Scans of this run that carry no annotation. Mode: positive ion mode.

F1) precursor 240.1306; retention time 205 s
strong (>30%): 163.0730
medium (5-30%): 105.0291 117.0874 164.0765

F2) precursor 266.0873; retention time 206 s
strong (>30%): 81.0298 105.0283 253.0152
medium (5-30%): 95.0411 106.0294 117.0900 123.1163 147.0773 155.0692 163.0753 163.1087 169.0873 171.0722 182.9706 187.1080 191.0343 193.9622 194.9861 196.9559 199.9791 200.0841 200.9793 205.0366 207.0322 209.0284 217.0482 224.1338 235.0032 244.1178 248.1231 249.1106 250.9988 251.2000 253.1037 254.0039 262.0811

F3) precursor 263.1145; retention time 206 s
strong (>30%): 261.1092 263.1146

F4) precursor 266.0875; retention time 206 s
strong (>30%): 95.0844 105.0381 109.0984 124.9837 127.1118 146.0566 147.0802 151.1093 157.0531 161.1262 162.9989 163.0727 165.9693 177.1294 181.1284 200.9790 201.1603 203.0541 204.9671 205.1024 206.0868 211.9772 212.9878 225.1792 235.0065 235.1509 247.1179 249.1033 249.1759 253.0215 253.9564 257.0921 264.1276 264.1983
medium (5-30%): 95.0440 187.0733

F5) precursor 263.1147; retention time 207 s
strong (>30%): 261.1098
medium (5-30%): 263.1147

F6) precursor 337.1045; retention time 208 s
strong (>30%): 337.1050
medium (5-30%): 335.2234
weak (<5%): 81.0656 85.0557 95.0451 95.0761 99.0784 111.0348 123.0784 131.0759 133.0774 146.1195 147.0777 149.0573 151.0689 153.0915 156.1158 160.0763 173.1042 177.0870 192.0907 193.0733 202.1726 209.0944 223.1090 226.0748 231.0829 234.1195 236.0941 245.0976 258.1116 276.0469 304.1583 317.1468 318.2236 335.1896

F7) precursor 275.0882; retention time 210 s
strong (>30%): 275.0890
weak (<5%): 83.0816 109.0995 113.0560 123.0763 125.0984 135.0752 136.0708 139.0680 161.0876 162.0123 164.0608 171.1188 183.0791 189.1348 193.0663 193.1594 195.1058 199.0728 206.1145 212.2306 213.1420 215.1011 217.1274 231.1407 232.1468 235.0660 239.0394 241.1301 243.0259 245.1372 259.1679 260.1244 264.9292 272.9928 273.0840

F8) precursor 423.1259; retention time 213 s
strong (>30%): 139.1092 285.0198 421.2545 423.1295
medium (5-30%): 119.0860 128.0538 130.0178 140.1106 151.1112 155.1098 156.0094 158.0080 162.1353 164.1210 189.1341 191.0857 192.1314 193.0842 210.1029 227.1696 231.1204 247.0854 259.0976 261.1604 262.1405 280.1254 281.1401 287.0143 292.1326 303.1789 320.1828 386.2213 398.2009 405.2267 409.2224 420.2491

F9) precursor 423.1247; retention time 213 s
strong (>30%): 139.1081 285.0211 421.2221 421.2493 423.1250
medium (5-30%): 123.0408 156.0066 177.1329 189.1232 191.1402 194.1328 207.1272 211.1019 219.1437 224.1278 225.1062 226.1074 233.1911 242.0949 261.1092 268.1167 283.1260 286.0168 287.0179 297.1754 301.0824 302.1444 307.1582 313.1624 345.2134 387.2180 389.2321 393.2189 408.2210 420.2402 420.7196

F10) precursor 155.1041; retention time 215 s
strong (>30%): 109.0964 137.0923
medium (5-30%): 81.0650 113.0567 155.1033
weak (<5%): 108.0454 113.9616 143.0783

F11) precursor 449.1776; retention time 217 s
strong (>30%): 449.1790
medium (5-30%): 133.0608 429.2512 447.2697
weak (<5%): 134.0660 139.1084 149.0896 153.0932 171.1080 175.1315 193.1211 203.1274 209.1522 227.1265 233.1114 241.1445 245.0361 245.1376 249.1414 259.1533 279.1574 291.1618 307.1537 322.0693 333.0923 334.1146 351.2112 393.2140 411.2369 412.2517 430.2499 431.2015 431.2526 446.2510 447.1960 447.2439

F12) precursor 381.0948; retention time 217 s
strong (>30%): 233.0764 381.0952
medium (5-30%): 379.2132
weak (<5%): 100.0170 123.0356 135.1117 137.0961 143.1044 147.1143 149.0603 149.1287 163.0747 201.1300 209.1196 210.0606 222.0547 234.0782 235.1488 240.1405 250.1431 261.1255 269.1868 273.1792 280.1790 289.1835 310.9796 334.1359 337.1666 346.2063 346.2303 363.1352 363.2567 364.2220 372.2253 379.1262 379.1709

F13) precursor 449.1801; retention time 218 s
strong (>30%): 449.1789
medium (5-30%): 89.0552 149.0198 149.0561 447.2685
weak (<5%): 93.0648 131.0503 161.0987 172.0988 184.0712 189.0428 193.0835 193.1145 227.1299 229.0725 245.1417 247.1300 265.1425 275.1194 285.1091 290.1749 291.1605 292.1243 292.1533 313.1851 318.1870 333.0996 336.0125 351.2217 387.1956 411.2674 429.2383 431.2435 433.2525 447.2269 447.3123

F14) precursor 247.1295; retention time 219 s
strong (>30%): 247.1259
medium (5-30%): 115.1078 121.0579 129.0218 133.1071 135.1107 143.0983 151.0431 154.1161 202.1009 205.0855 227.0587 228.1023 234.1017 237.1089
weak (<5%): 112.9871 113.0564 193.0980 197.0117 205.0349

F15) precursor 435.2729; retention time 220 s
strong (>30%): 435.2722
medium (5-30%): 433.2567
weak (<5%): 97.0977 123.0791 135.1050 149.0670 149.0924 151.1104 191.1004 213.1150 237.1421 243.0548 244.0676 274.1662 319.1808 320.1838 321.7036 333.2006 381.1999 399.2371 417.2737

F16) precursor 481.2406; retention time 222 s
strong (>30%): 481.2401
medium (5-30%): 121.0568 159.1125 179.1380 219.2062 261.1081 282.1397 296.1584 309.1728 319.1155 350.2032 392.3865 397.2657 443.2689 445.2679 461.2710 463.3015 465.3100 478.3259 479.2615 479.2953 479.3351
weak (<5%): 95.0812 125.0555 155.1050 185.0990 235.1176 273.1353 290.1685 315.1661 317.1844 332.1497 349.2064 435.2829 448.2269 478.2596

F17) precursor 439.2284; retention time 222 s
strong (>30%): 439.2323
medium (5-30%): 233.1376 285.0185 285.1158 294.1115 312.1290 421.2567 423.1178 436.2599 436.2883 437.1797 437.2338 437.2708
weak (<5%): 139.1110 156.0124 165.1224 178.0668 178.1490 183.0866 183.1188 199.0965 201.1286 213.1123 229.1583 230.1530 234.1064 237.0800 247.1515 262.1466 288.0692 301.2162 313.1312 377.1474 403.2442 405.1191 423.2814

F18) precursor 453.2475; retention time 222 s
strong (>30%): 451.2322 451.2672 453.2498
medium (5-30%): 99.0408 109.0970 125.0915 134.0345 136.0922 137.0890 149.0579 183.1027 189.1386 191.1417 209.1138 225.1036 233.0886 247.1312 251.1238 259.0994 268.0431 293.1730 299.1764 305.0344 313.1418 316.1378 317.2080 335.1014 351.2135 377.1928 392.2584 409.2383 417.3177 434.2457 436.2811 450.2887 451.1328

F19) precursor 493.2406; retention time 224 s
strong (>30%): 493.2406
medium (5-30%): 491.2518 491.2894
weak (<5%): 109.0917 123.1189 125.0934 135.1133 161.1406 165.1261 183.1018 195.1030 207.0856 213.1224 227.1279 227.1595 233.0861 239.1258 251.1218 277.1785 305.1384 314.1501 316.2348 319.2137 327.2371 328.1312 337.1425 341.1564 349.1419 429.6504 435.2673 442.2091 463.7762 475.2738 477.2937 478.2957 490.2918

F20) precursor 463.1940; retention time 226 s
strong (>30%): 463.1937
medium (5-30%): 461.2480 461.2833
weak (<5%): 95.0837 97.0593 123.0384 147.1034 149.0559 153.0815 163.0732 165.0892 193.1590 201.1689 223.0849 227.1267 233.0785 245.1423 253.0746 255.1590 261.1143 286.1429 304.2029 319.1047 320.1414 341.0984 347.1120 379.2430 405.2179 417.2536 425.2593 426.2544 440.3540 443.2666 443.2848 461.1866 461.3311

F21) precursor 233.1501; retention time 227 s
strong (>30%): 233.1514
medium (5-30%): 126.1000 135.0419 171.1081 191.1019 193.1024 196.0918 200.0837 208.8880 210.0956 215.1151 216.1671 226.0710
weak (<5%): 105.0279 125.0933 173.0406 178.0812 191.0213 202.1580

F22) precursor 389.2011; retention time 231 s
strong (>30%): 182.0318 210.0648 238.0944 266.1285
medium (5-30%): 140.0072 153.9986 163.0042 191.0397 219.0659 247.0992 267.1273 275.1297 303.1153 306.9960 321.1210 363.0580 370.2180 387.2332
weak (<5%): 147.1160 149.0050 239.0904

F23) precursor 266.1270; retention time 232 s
strong (>30%): 140.0023 154.0006 163.0051 182.0311 191.0355 210.0620 219.0538
medium (5-30%): 89.0198 114.0010 116.9977 126.0044 135.0270 164.0079 165.0074 168.0301 173.0779 183.0269 189.1557 190.9843 192.0321 201.0406 208.9924 217.0089 220.0581 225.0624 232.0990 237.0652 238.0979 239.0671 239.9879 247.0461 249.1915 266.1254

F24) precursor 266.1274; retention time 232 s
strong (>30%): 139.9990 163.0066 168.0384 175.0855 182.0302 191.0358 210.0671 219.0482 228.0278 231.0879 247.2070
medium (5-30%): 85.0951 88.0433 107.0414 137.0349 154.9957 162.0371 163.0693 165.0562 172.9738 180.0602 182.2181 183.0247 184.0281 187.0325 191.1152 193.1171 201.1253 221.1079 223.1655 231.1577 233.0001 237.0639 238.0409 247.1649 249.1265

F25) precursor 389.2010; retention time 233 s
strong (>30%): 210.0580 238.0925 266.1291 329.1447
medium (5-30%): 109.0979 148.1209 149.0570 153.0286 154.0004 155.1059 163.0729 165.1234 182.2244 195.0484 209.1560 211.0993 219.0756 219.1108 235.1274 240.0983 249.1893 277.0451 283.1140 295.2201 308.1593 313.6729 319.2290 321.1218 326.2335 333.1475 353.2747 355.2095 369.1823 372.2516 382.2009 387.3814

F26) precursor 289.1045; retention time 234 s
strong (>30%): 289.1053
medium (5-30%): 98.9725 99.0796 99.9822 102.0510 119.0879 126.0661 137.0934 138.0836 142.0173 149.0569 156.9402 165.0532 178.1092 179.0035 181.0413 184.0020 189.1203 192.0987 193.0614 201.0606 203.0543 211.0981 213.1520 215.1758 220.1327 225.2196 247.0865 247.1306 251.2097 260.1615 267.1286 273.1817 281.1431 285.0499 287.2129

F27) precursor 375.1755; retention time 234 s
strong (>30%): 375.1762
medium (5-30%): 149.0570
weak (<5%): 85.0251 105.0283 109.0632 109.0982 119.0470 125.0500 136.0674 172.1111 175.0933 181.1234 187.1310 191.0734 193.0829 197.1160 203.1293 211.1322 229.0738 229.1461 234.1181 243.1335 251.0850 257.1927 259.1229 261.1089 263.1126 275.2249 293.2101 301.0806 319.1933 338.2681 343.0898 358.2769 367.1487 373.1812

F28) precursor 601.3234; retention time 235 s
strong (>30%): 598.3298
medium (5-30%): 117.0891 175.1309 227.1243 233.1762 261.1084 337.1014 365.1364 397.2224 413.2208 415.2449 583.3102 597.3351 599.3321
weak (<5%): 410.2213

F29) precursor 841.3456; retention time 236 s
strong (>30%): 841.3475
medium (5-30%): 721.3043 781.3221 782.3268
weak (<5%): 147.0807 170.1000 181.1002 219.1131 279.1759 339.1856 339.2040 361.2599 393.2234 395.1874 399.2122 459.2369 459.3183 541.2308 601.2802 661.2938 722.3117 736.9957 783.3326 784.3481 837.4760 838.5095 839.2768 839.4717 839.5331

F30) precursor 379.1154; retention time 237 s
strong (>30%): 379.1159
weak (<5%): 99.0781 129.0503 135.1122 149.0553 153.0866 155.1040 160.1185 167.1004 175.1134 187.0313 209.1162 211.1601 214.1559 219.1335 223.0832 226.1198 231.1333 235.1177 243.1412 247.0813 253.1747 257.1585 263.0934 265.0951 265.1478 271.0984 301.1426 317.2009 319.1644 321.1273 359.2466 363.2203 374.2049 377.1773 377.2328

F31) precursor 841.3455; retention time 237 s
strong (>30%): 841.3461
medium (5-30%): 721.3040 781.3284
weak (<5%): 151.0709 221.1303 245.1407 279.1758 339.1946 382.1760 399.2085 406.2580 421.2072 481.2190 520.2650 541.2415 542.2432 601.2634 661.2765 705.2101 722.3057 782.3276 783.3526 838.3954 839.3709 839.4420

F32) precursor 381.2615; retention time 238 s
strong (>30%): 379.1169 381.2641
medium (5-30%): 109.0985 149.0557 155.1016 174.0741 208.1460 265.1407 294.0078 317.2099 320.3007 337.7531 363.2514 379.2142 379.2567
weak (<5%): 97.0608 121.0993 127.1139 136.0540 151.0402 163.1095 167.1366 173.1260 181.1195 188.0689 195.0998 209.1300 211.1562 217.1686 280.1459 285.1402 303.2032 305.1869 343.2624 346.2352 347.2643

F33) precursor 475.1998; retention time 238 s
strong (>30%): 149.0577 163.0728
medium (5-30%): 83.0418 89.0533 93.0629 109.0971 111.0791 115.0516 117.0880 119.0835 149.0204 150.0555 151.0102 151.1107 161.0309 164.0754 193.0776 209.1155 237.0902 252.1149 257.0976 277.1812 283.1334 289.1784 295.1167 355.1694 361.1223 403.2021 408.3281 415.1876 416.1840 441.2705 443.2733 472.2504 473.2448 473.2849

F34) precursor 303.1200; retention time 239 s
strong (>30%): 303.1195
medium (5-30%): 85.0953 145.0834 155.0335 155.1058 173.0427 194.0853 201.0903 207.1352 208.0965 212.9808 215.1550 238.2513 245.1074 246.0167 250.1158 250.2490 251.2259 252.1072 268.2693 285.0678 286.2790 291.1390
weak (<5%): 105.0250 135.0712 137.0935 146.9766 150.0912 167.1082 223.0915 226.9847 228.0607 265.2130 267.1901 270.8897 272.1422

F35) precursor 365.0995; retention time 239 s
strong (>30%): 365.0992
medium (5-30%): 180.9887
weak (<5%): 111.0456 137.1032 139.1123 141.0900 152.9948 162.9739 166.9958 167.0663 173.0224 181.8051 181.9920 193.1439 205.1220 213.1097 219.0109 225.0869 237.0523 245.1544 254.1020 265.2162 267.1133 280.1545 287.0812 294.1180 296.6761 306.2179 309.1602 323.1459 330.1804 341.0982 347.2261 363.1678 363.2160 363.2484

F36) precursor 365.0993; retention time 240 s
strong (>30%): 180.9867 365.0998
medium (5-30%): 134.9804 152.9928 162.9761 198.9991 237.0480 255.0607 347.2180 363.2124
weak (<5%): 81.0638 91.0504 95.0823 116.0618 123.0812 123.1104 165.9695 172.1285 181.9953 200.0694 203.1059 204.1948 220.1389 243.1369 249.1382 251.1257 275.2059 285.1345 304.1827 311.1291 317.2126 343.6705 345.2179 355.1673 363.1741 363.2687

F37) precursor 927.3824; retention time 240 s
strong (>30%): 927.3839
medium (5-30%): 867.3627 868.3712
weak (<5%): 165.0639 169.1006 195.1062 225.1303 268.2570 305.1920 306.1749 306.1992 365.2122 366.2103 371.3201 425.2365 507.2424 509.2255 564.3407 567.2634 627.2755 628.2877 687.2955 705.4402 743.3610 747.3157 748.3085 807.3544 808.3413 809.3409 853.8081 868.4772 869.3701 923.4512 923.5132 924.5249 925.5251

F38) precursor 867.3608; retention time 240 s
strong (>30%): 867.3597
medium (5-30%): 747.3249 807.3384 808.3436
weak (<5%): 207.0999 219.1231 221.1440 251.1344 266.2253 303.1875 345.1109 347.1980 352.2527 365.2152 408.9213 437.1892 491.7080 498.2674 507.2442 519.3369 576.2830 625.3501 698.4267 748.3212 749.3981 775.5923 809.3563 809.4066 863.4612 863.5258 864.4307 864.4865 864.5471 865.4174 865.4885 865.5388

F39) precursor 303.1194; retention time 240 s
strong (>30%): 303.1212
medium (5-30%): 89.0564 97.9881 105.0416 111.0722 123.0805 143.0966 145.0943 155.1083 157.1046 159.1067 191.0702 203.1372 217.1590 222.1163 227.1837 229.0394 229.0740 230.8809 233.2319 234.1207 243.1013 253.0803 255.0531 262.1444 263.1289 263.1882 266.2201 267.1450 273.1267 282.1347 285.0089 285.9923 286.2733 301.2427 301.3309

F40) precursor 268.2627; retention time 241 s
strong (>30%): 268.2635
weak (<5%): 95.0821 111.0360 111.1131 117.0823 129.1249 135.0748 136.0801 149.0579 149.0912 149.1220 157.0810 163.1134 165.1425 169.0101 173.0761 177.0541 179.0060 195.1746 199.1001 203.1630 205.1970 209.1687 210.1400 211.2030 222.1838 234.2208 245.1009 247.0546 247.0867 249.1453 251.1243 251.1612 254.0944 255.1099 266.2936

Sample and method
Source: Homo sapiens
Mass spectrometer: maXis
Material: skin
Clinical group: healthy
Project: DrugMetabolism
MassIVE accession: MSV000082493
